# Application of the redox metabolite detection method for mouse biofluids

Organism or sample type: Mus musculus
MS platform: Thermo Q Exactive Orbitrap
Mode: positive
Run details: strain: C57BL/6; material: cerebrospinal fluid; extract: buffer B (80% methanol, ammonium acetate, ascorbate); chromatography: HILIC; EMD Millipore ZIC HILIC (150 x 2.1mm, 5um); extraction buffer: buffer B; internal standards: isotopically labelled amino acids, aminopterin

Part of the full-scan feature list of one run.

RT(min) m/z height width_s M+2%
17.54 280.162 2.7e4 115 -
17.54 134.118 2.0e4 30 -
17.54 154.050 1.9e4 12 -
17.54 159.157 1.8e4 24 -
17.57 70.065 2.0e4 24 -
17.57 517.429 1.9e4 15 -
17.57 222.965 1.9e4 24 -
17.57 177.112 1.9e4 27 -
17.57 152.118 1.7e4 20 -
17.57 133.101 1.7e4 6 -
17.57 172.141 1.6e4 21 -
17.57 313.175 1.4e4 11 -
17.59 280.983 4.9e4 109 -
17.59 74.079 2.2e4 143 -
17.59 158.137 2.2e4 65 -
17.59 157.097 1.6e4 15 -
17.62 274.994 8.6e4 199 -
17.62 139.018 8.3e4 15 -
17.62 230.139 2.6e4 60 -
17.62 314.147 2.2e4 39 -
17.62 153.139 2.0e4 17 -
17.62 128.143 1.7e4 18 -
17.64 346.981 2.5e4 160 -
17.64 166.086 2.1e4 15 -
17.64 126.091 1.8e4 21 -
17.64 186.160 1.8e4 17 -
17.64 213.215 1.8e4 12 -
17.64 99.055 1.7e4 12 -
17.64 104.107 1.5e4 9 -
17.67 74.094 4.5e4 26 -
17.67 413.884 2.3e4 89 -
17.67 223.980 1.9e4 15 -
17.67 468.389 1.9e4 27 -
17.67 405.299 1.8e4 18 -
17.67 144.175 1.7e4 12 -
17.69 211.180 1.4e4 14 -
17.72 327.077 2.2e4 68 -
17.72 159.065 2.1e4 50 -
17.72 156.113 1.6e4 15 -
17.74 155.990 2.4e4 112 -
17.74 166.064 2.0e4 36 -
17.77 131.085 2.9e4 223 -
17.77 203.993 1.9e4 9 -
17.79 139.050 5.8e4 53 -
17.79 210.112 2.4e4 24 -
17.79 87.044 1.6e4 36 -
17.79 180.003 1.5e4 9 -
17.82 98.984 3.8e4 48 -
17.82 464.143 3.5e4 92 -
17.82 147.076 2.1e4 38 -
17.84 174.001 6.7e4 145 -
17.84 352.921 3.5e4 210 -
17.84 190.050 2.2e4 41 -
17.84 686.200 2.0e4 9 -
17.84 183.138 1.7e4 17 -
17.87 340.915 2.1e4 21 -
17.87 154.948 1.8e4 29 -
17.87 140.082 1.7e4 12 -
17.87 832.238 1.6e4 21 -
17.89 181.939 3.1e4 57 -
17.89 157.097 2.1e4 14 -
17.89 226.097 1.9e4 11 -
17.89 175.112 1.8e4 21 -
17.89 211.108 1.7e4 24 -
17.89 182.024 1.7e4 20 -
17.92 118.123 2.7e4 59 -
17.92 223.096 2.4e4 26 -
17.94 139.087 2.3e4 50 -
17.94 424.362 2.1e4 24 -
17.94 170.925 1.6e4 26 -
17.97 274.944 9.5e4 172 -
17.97 280.162 2.5e4 14 -
17.97 113.071 2.5e4 36 -
17.97 227.200 1.7e4 21 -
17.97 137.071 1.6e4 11 -
17.97 152.071 1.6e4 53 -
17.97 326.146 1.6e4 12 -
17.97 224.083 1.5e4 8 -
17.97 488.300 1.5e4 9 -
17.97 181.170 1.4e4 15 -
17.99 118.065 1.5e4 9 -
18.02 139.018 8.7e4 20 -
18.02 257.967 5.9e4 205 -
18.02 250.994 2.6e4 124 -
18.02 134.118 2.5e4 17 -
18.02 141.102 2.4e4 97 -
18.02 453.902 2.4e4 59 -
18.02 166.086 2.0e4 6 -
18.02 468.389 1.9e4 14 -
18.02 116.071 1.8e4 21 -
18.02 294.206 1.8e4 89 -
18.02 400.882 1.8e4 17 -
18.02 209.165 1.7e4 23 -
18.02 339.131 1.6e4 20 -
18.02 191.128 1.5e4 11 -
18.04 311.944 4.6e4 157 -
18.04 394.352 2.6e4 20 -
18.04 460.268 2.1e4 63 -
18.04 121.101 1.7e4 42 -
18.04 116.002 1.6e4 33 -
18.04 235.154 1.6e4 12 -
18.04 154.097 1.6e4 9 -
18.07 187.180 2.4e4 56 -
18.09 375.937 5.8e4 217 -
18.09 111.117 2.1e4 62 -
18.09 170.129 1.9e4 30 -
18.09 154.123 1.9e4 35 -
18.12 234.148 2.5e4 35 -
18.12 154.134 2.2e4 38 -
18.12 499.204 2.1e4 24 -
18.12 173.117 2.0e4 53 -
18.12 196.133 1.9e4 38 -
18.12 577.412 1.7e4 20 -
18.12 131.118 1.7e4 11 -
18.14 217.107 2.2e4 32 -
18.14 153.139 2.1e4 20 -
18.14 221.138 2.0e4 27 -
18.14 195.088 1.8e4 26 -
18.14 512.415 1.8e4 9 -
18.17 359.922 2.4e4 97 -
18.17 239.102 2.4e4 11 -
18.17 465.376 1.9e4 26 -
18.17 247.226 1.8e4 38 -
18.17 415.211 1.8e4 24 -
18.17 175.112 1.8e4 18 -
18.17 159.157 1.6e4 20 -
18.17 152.118 1.5e4 12 -
18.20 126.055 3.7e4 110 -
18.20 268.190 2.8e4 334 -
18.20 180.003 2.6e4 14 -
18.20 129.066 1.8e4 20 -
18.22 144.102 1.9e4 62 -
18.22 164.136 1.7e4 20 -
18.25 215.164 2.4e4 237 -
18.25 113.071 2.0e4 56 -
18.25 140.082 1.9e4 15 -
18.25 109.076 1.7e4 26 -
18.25 213.215 1.5e4 8 -
18.25 326.146 1.5e4 11 -
18.27 256.983 4.3e4 170 -
18.27 126.103 2.3e4 20 -
18.27 183.138 2.1e4 17 -
18.27 412.849 2.1e4 17 -
18.27 417.238 2.0e4 50 -
18.30 375.902 3.0e4 166 -
18.30 337.940 2.7e4 143 -
18.30 120.089 2.1e4 65 -
18.30 157.086 2.1e4 45 -
18.32 251.978 2.6e4 154 -
18.32 151.075 2.1e4 45 -
18.32 305.268 1.7e4 6 -
18.35 297.960 9.4e4 214 -
18.35 233.967 7.0e4 170 -
18.35 125.038 3.3e4 15 -
18.35 127.112 2.7e4 252 -
18.35 144.043 2.4e4 23 -
18.35 169.170 2.1e4 57 -
18.35 123.092 1.8e4 23 -
18.35 142.948 1.7e4 18 -
18.35 155.081 1.7e4 23 -
18.35 97.076 1.6e4 9 -
18.35 234.134 1.5e4 8 -
18.37 123.080 2.9e4 332 -
18.37 200.128 2.5e4 51 -
18.37 217.107 2.3e4 33 -
18.37 88.112 2.0e4 21 -
18.37 99.055 1.9e4 8 -
18.37 208.181 1.9e4 20 -
18.37 223.096 1.8e4 23 -
18.37 279.180 1.7e4 12 -
18.37 172.141 1.6e4 24 -
18.37 224.083 1.6e4 9 -
18.37 125.060 1.6e4 35 -
18.37 116.002 1.5e4 14 -
18.37 221.111 1.5e4 12 -
18.40 213.185 1.7e4 14 -
18.40 164.930 1.6e4 8 -
18.40 112.039 1.5e4 23 -
18.40 103.131 1.4e4 18 -
18.42 127.050 2.4e4 50 -
18.42 137.096 1.8e4 17 -
18.47 239.128 2.3e4 104 -
18.47 173.117 2.2e4 42 -
18.47 140.082 1.9e4 6 -
18.47 198.149 1.7e4 9 -
18.47 166.064 1.6e4 23 -
18.50 139.050 4.8e4 17 -
18.50 254.175 2.3e4 69 -
18.50 180.003 2.0e4 32 -
18.50 144.175 1.4e4 17 -
18.52 125.038 3.1e4 24 -
18.52 371.315 1.9e4 36 -
18.55 334.872 2.3e4 71 -
18.55 126.128 2.1e4 54 -
18.55 145.019 2.0e4 44 -
18.55 181.122 2.0e4 26 -
18.55 187.096 1.8e4 30 -
18.55 350.326 1.7e4 29 -
18.57 332.005 2.7e4 323 -
18.57 193.122 2.3e4 86 -
